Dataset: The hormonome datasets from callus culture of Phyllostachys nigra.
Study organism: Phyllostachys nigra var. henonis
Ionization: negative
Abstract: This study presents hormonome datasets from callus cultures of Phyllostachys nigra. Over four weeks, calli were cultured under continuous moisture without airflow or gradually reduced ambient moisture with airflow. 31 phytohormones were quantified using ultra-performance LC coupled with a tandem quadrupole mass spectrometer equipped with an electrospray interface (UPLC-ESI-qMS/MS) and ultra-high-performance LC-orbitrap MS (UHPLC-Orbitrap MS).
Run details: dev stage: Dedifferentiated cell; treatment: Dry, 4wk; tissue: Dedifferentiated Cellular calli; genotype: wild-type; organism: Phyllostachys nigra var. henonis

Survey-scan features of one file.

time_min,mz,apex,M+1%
11.45,179.108,2.0e3,-
11.48,179.088,8.1e2,-
11.52,263.035,2.1e3,-
11.53,269.114,1.5e3,-
11.53,269.249,1.3e3,-
11.56,263.140,1.1e3,-
11.64,269.067,3.5e3,-
11.69,269.151,1.8e3,-
11.70,269.060,1.4e3,-
11.72,269.032,1.8e3,-
11.78,263.042,1.3e3,-
11.80,263.139,6.7e3,-
11.81,269.151,2.1e3,-
11.83,269.059,1.8e3,-
11.86,269.249,1.3e3,-
11.88,263.035,2.9e3,-
11.91,269.151,1.8e3,-
11.95,263.041,1.9e3,-
11.95,263.124,1.8e3,-
11.96,269.159,1.3e3,-
11.99,269.140,1.9e5,-
12.04,263.056,3.8e3,-
12.05,269.212,6.5e3,-
12.06,269.167,7.7e3,-
12.11,269.094,8.6e3,-
12.13,269.249,1.9e3,-
12.13,263.129,3.3e4,-
12.17,263.113,1.2e4,-
12.17,263.140,7.1e3,-
12.19,269.103,1.9e5,-
12.21,263.077,1.1e4,-
12.28,269.176,1.4e4,-
12.28,269.088,5.8e3,-
12.31,269.023,1.8e3,-
12.32,269.123,5.0e3,-
12.33,263.150,8.7e3,-
12.33,263.035,1.6e3,-
12.34,269.059,1.9e3,-
12.36,263.041,2.0e3,-
12.38,269.093,4.4e4,-
12.41,269.159,4.4e4,-
12.41,263.035,1.8e3,-
12.44,263.104,8.1e5,-
12.47,269.151,2.6e4,-
12.48,263.139,8.4e3,-
12.49,262.976,3.1e3,-
12.52,269.059,1.8e3,-
12.54,269.006,1.3e3,-
12.55,269.249,1.0e3,-
12.59,263.093,3.0e5,-
12.64,269.067,3.2e3,-
12.66,263.069,4.3e3,-
12.68,269.150,7.5e3,-
12.68,269.059,1.6e3,-
12.74,269.049,2.0e3,-
12.74,269.115,1.5e3,-
12.77,263.042,1.4e3,-
12.78,269.158,1.2e3,-
12.78,269.060,1.1e3,-
12.80,263.150,9.6e3,-
12.87,263.129,3.7e4,-
12.90,269.176,4.3e4,-
12.93,269.060,2.7e3,-
12.95,269.130,5.8e3,-
12.96,269.103,4.6e4,-
13.01,269.115,2.3e3,-
13.03,263.177,5.3e3,-
13.06,269.166,7.3e5,-
13.08,263.068,3.2e3,-
13.12,263.129,2.7e5,-
13.14,263.114,3.8e3,-
13.15,263.041,3.0e3,-
13.16,269.025,1.4e3,-
13.16,263.025,2.6e3,-
13.18,263.140,2.0e3,-
13.20,269.140,2.9e5,-
13.24,263.035,1.5e3,-
13.25,263.140,2.0e3,-
13.26,268.999,3.7e4,-
13.29,269.035,1.7e3,-
13.30,269.151,2.2e3,-
13.33,269.123,5.4e3,-
13.37,269.068,3.8e3,-
13.39,263.069,3.9e3,-
13.39,269.159,2.0e4,-
13.39,269.115,6.2e3,-
13.47,263.140,2.0e3,-
13.48,269.249,1.1e3,-
13.52,263.041,1.8e3,-
13.53,268.999,1.4e4,-
13.53,269.081,2.4e3,-
13.55,269.151,2.6e3,-
13.56,269.088,1.1e4,-
13.64,269.166,1.2e3,-
13.66,269.123,6.7e3,-
13.68,263.069,2.4e3,-
13.69,269.115,7.5e3,-
13.70,262.988,6.7e3,-
13.71,269.128,1.4e3,-
13.71,263.140,1.7e3,-
13.72,269.168,1.1e3,-
13.74,269.151,1.6e3,-
13.75,269.005,1.2e3,-
13.77,263.096,2.5e4,-
13.79,269.151,2.1e3,-
13.85,269.082,5.3e4,-
13.86,269.176,2.2e4,-
13.92,269.067,2.7e3,-
13.93,263.056,2.7e3,-
13.95,269.006,1.1e3,-
13.96,269.059,2.3e3,-
13.96,263.096,3.7e4,-
13.99,269.115,6.8e3,-
14.03,263.069,1.6e3,-
14.06,263.140,3.8e3,-
14.07,268.999,6.4e3,-
14.09,269.140,2.9e5,-
14.12,269.159,2.0e3,-
14.15,263.086,1.4e3,-
14.16,263.041,1.3e3,-
14.17,263.068,1.4e3,-
14.24,263.056,3.4e3,-
14.25,263.041,1.8e3,-
14.27,269.176,2.5e5,-
14.29,269.067,2.8e3,-
14.32,269.114,1.4e3,-
14.32,263.104,1.8e4,-
14.33,269.017,2.1e3,-
14.35,269.059,9.7e2,-
14.38,269.082,1.3e3,-
14.40,269.123,1.1e3,-
14.41,263.006,2.0e4,-
14.43,268.999,2.3e3,-
14.43,269.005,7.9e2,-
14.44,263.140,5.2e3,-
14.46,269.129,1.8e3,-
14.46,263.021,1.8e3,-
14.46,269.123,1.7e3,-
14.49,269.159,8.8e3,-
14.52,209.155,1.1e3,-
14.53,214.080,1.0e3,-
14.58,209.102,1.9e3,-
14.60,214.117,1.7e5,-
14.61,209.155,1.1e3,-
14.66,214.153,7.5e3,-
14.66,208.985,1.6e3,-
14.69,214.145,1.5e6,-
14.71,214.088,2.5e3,-
14.74,209.155,1.1e3,-
14.75,208.985,1.0e3,-
14.75,209.021,6.2e2,-
14.85,209.067,1.1e4,-
14.86,214.003,1.6e3,-
14.86,214.080,1.0e3,-
14.88,209.102,4.3e4,-
14.92,208.985,1.4e3,-
14.92,209.155,1.2e3,-
14.93,214.109,8.6e4,-
14.96,209.020,7.9e2,-
14.99,209.057,1.7e3,-
14.99,214.003,1.8e3,-
15.03,214.081,1.3e3,-
15.10,209.082,2.5e4,-
15.12,209.005,6.2e3,-
15.15,214.117,5.8e4,-
15.16,208.984,1.6e3,-
15.17,214.149,6.0e5,-
15.21,214.139,4.4e3,-
15.29,214.081,1.1e3,-
15.29,208.985,1.4e3,-
15.31,209.014,1.2e3,-
15.35,209.056,1.1e3,-
15.36,214.091,2.0e3,-
15.40,214.003,2.1e3,-
15.40,214.063,1.9e3,-
15.42,209.046,6.6e3,-
15.42,208.985,8.4e2,-
15.44,209.057,1.6e3,-
15.47,209.155,1.5e3,-
15.47,209.014,1.1e3,-
15.48,208.985,1.2e3,-
15.49,214.091,1.8e3,-
15.49,214.036,1.4e3,-
15.49,214.081,1.1e3,-
15.52,209.013,1.4e3,-
15.58,214.072,1.4e3,-
15.59,214.003,1.6e3,-
15.63,209.059,1.6e3,-
15.68,214.081,1.2e3,-
15.70,214.063,1.7e3,-
15.71,209.056,9.1e2,-
15.72,209.155,1.5e3,-
15.74,214.072,1.5e3,-
15.74,209.021,8.1e2,-
15.75,214.080,9.2e2,-
15.75,209.057,1.5e3,-
15.77,214.003,1.6e3,-
15.88,214.036,8.1e2,-
15.89,214.154,8.6e2,-
15.90,209.096,7.4e3,-
15.90,209.009,4.0e3,-
15.91,209.056,1.7e3,-
15.93,214.154,1.2e3,-
15.94,209.014,1.2e3,-
15.97,214.072,1.5e3,-
15.98,209.118,2.7e4,-
15.98,214.150,1.1e3,-
15.99,214.003,1.7e3,-
15.99,214.182,1.3e3,-
16.02,214.072,1.1e3,-
16.04,208.985,1.1e3,-
16.06,209.014,1.0e3,-
16.06,214.036,9.2e2,-
16.09,209.072,5.7e3,-
16.09,209.124,9.3e2,-
16.10,209.155,1.3e3,-
16.11,214.072,1.5e3,-
16.12,209.101,5.3e5,-
16.12,209.082,4.2e5,-
16.15,209.093,4.9e3,-
16.15,214.080,9.8e2,-
16.17,214.154,2.0e3,-
16.18,208.985,1.4e3,-
16.19,209.155,1.4e3,-
16.19,214.036,8.4e2,-
16.25,214.036,8.8e2,-
16.32,209.013,1.1e3,-
16.37,214.063,1.8e3,-
16.42,209.014,9.9e2,-
16.46,214.145,1.4e5,-
16.51,214.072,1.6e3,-
16.52,209.155,1.5e3,-
16.61,214.080,9.6e2,-
16.65,209.057,2.1e3,-
16.69,214.153,2.8e3,-
16.69,214.072,1.5e3,-
16.69,214.036,1.2e3,-
16.72,214.063,1.6e3,-
16.75,209.014,1.6e3,-
16.82,209.021,1.2e3,-
16.83,214.072,1.5e3,-
16.87,209.155,1.9e3,-
16.90,214.003,1.6e3,-
16.92,214.072,1.4e3,-
16.95,214.063,1.7e3,-
16.97,209.057,1.6e3,-
17.02,331.140,1.1e4,-
17.02,333.183,1.3e4,-
17.03,331.071,3.0e3,-
17.04,333.229,3.2e3,-
17.16,331.204,2.4e3,-
17.16,330.984,1.8e3,-
17.23,331.119,1.7e4,-
17.23,331.131,2.2e3,-
17.24,333.219,1.4e3,-
17.25,331.249,6.0e4,-
17.27,333.147,4.4e3,-
17.30,333.111,2.8e3,-
17.33,333.229,3.2e3,-
17.34,331.167,5.6e3,-
17.35,333.208,1.7e3,-
17.39,331.132,3.2e3,-
17.40,331.000,1.3e4,-
17.40,333.208,1.4e3,-
17.41,331.167,5.5e3,-
17.42,331.223,1.3e4,-
17.43,333.031,6.4e3,-
17.44,333.111,1.6e3,-
17.45,331.214,8.8e4,-
17.46,333.219,2.5e3,-
17.46,333.208,1.3e3,-
17.49,331.240,5.4e6,-
17.49,333.245,4.1e4,-
17.56,333.192,4.2e4,-
17.58,333.183,2.7e3,-
17.59,333.111,2.0e3,-
17.60,331.192,3.7e3,-
17.63,333.156,8.8e3,-
17.63,331.157,6.1e3,-
17.64,333.111,1.8e3,-
17.64,333.207,1.2e3,-
17.66,331.219,2.1e4,-
17.67,331.205,4.4e3,-
17.68,331.260,2.1e4,-
17.75,333.229,1.7e3,-
17.76,331.121,2.9e3,-
17.80,331.131,2.7e3,-
17.82,331.266,4.2e3,-
17.82,333.111,1.9e3,-
17.86,333.207,1.4e3,-
17.89,331.167,1.1e4,-
17.90,331.177,6.8e4,-
17.94,331.070,2.2e3,-
17.94,333.207,2.0e3,-
17.95,331.204,2.1e3,-
17.97,331.120,3.4e3,-
17.99,333.168,1.7e6,-
18.06,333.229,2.2e3,-
18.11,333.219,2.1e3,-
18.11,333.111,1.9e3,-
18.12,331.205,2.3e3,-
18.13,333.284,2.2e3,-
18.14,333.075,1.6e3,-
18.15,331.192,1.6e3,-
18.18,331.249,5.7e4,-
18.21,333.255,2.0e3,-
18.24,333.075,2.3e3,-
18.27,333.208,1.6e3,-
18.28,331.119,4.6e3,-
18.31,333.182,1.7e3,-
18.33,331.121,5.2e3,-
18.35,331.155,1.4e4,-
18.35,331.000,1.2e4,-
18.40,331.192,2.0e3,-
18.41,333.183,2.0e3,-
18.45,333.229,3.8e3,-
18.45,333.111,1.7e3,-
18.47,333.120,3.8e3,-
18.48,331.204,2.5e3,-
18.48,333.219,1.5e3,-
18.49,330.984,1.2e3,-
18.52,322.187,2.5e3,-
18.52,328.120,2.4e3,-
18.55,328.158,2.8e3,-
18.55,328.149,1.7e3,-
18.56,328.248,1.3e3,-
18.61,328.248,1.4e3,-
18.64,328.120,2.0e3,-
18.68,328.177,1.0e4,-
18.68,328.157,1.4e3,-
18.73,328.120,2.1e3,-
18.78,328.139,6.1e3,-
18.78,328.242,3.7e3,-
18.84,328.222,6.7e5,-
18.87,328.196,1.4e3,-
18.91,322.188,2.3e3,-
18.91,328.149,1.9e3,-
19.02,322.203,3.2e4,-
19.05,328.149,2.9e3,-
19.05,328.248,1.9e3,-
19.06,328.159,3.8e3,-
19.10,328.248,2.0e3,-
19.14,322.094,2.2e3,-
19.16,328.120,2.7e3,-
19.22,322.151,1.3e3,-
19.27,322.203,2.5e4,-
19.28,328.201,2.7e3,-
19.29,328.248,1.5e3,-
19.31,322.175,1.6e4,-
19.38,322.212,1.6e3,-
19.42,328.177,7.1e3,-
19.42,328.122,4.1e3,-
19.46,322.130,3.9e4,-
19.52,322.166,2.9e4,-
19.53,328.223,4.1e6,-
19.56,328.280,5.0e3,-
19.57,328.239,1.7e4,-
19.58,322.203,3.3e4,-
19.61,328.178,3.5e3,-
19.62,328.140,5.1e3,-
19.62,328.167,4.1e3,-
19.65,322.212,1.4e3,-
19.66,328.122,5.3e3,-
19.67,328.157,2.2e3,-
19.70,328.168,1.6e3,-
19.88,328.120,2.8e3,-
19.92,322.212,3.8e3,-
19.97,328.159,3.2e3,-
19.99,328.104,1.2e3,-
20.05,328.149,4.2e3,-
20.05,322.136,2.2e4,-
20.11,328.122,3.2e3,-
20.11,328.104,1.4e3,-
20.20,322.212,1.8e3,-
20.22,328.156,2.0e3,-
20.28,322.094,1.4e3,-
20.28,328.156,1.7e3,-
20.29,322.187,9.2e2,-
20.41,328.156,3.5e3,-
20.42,328.120,1.1e3,-
20.47,328.248,1.2e3,-
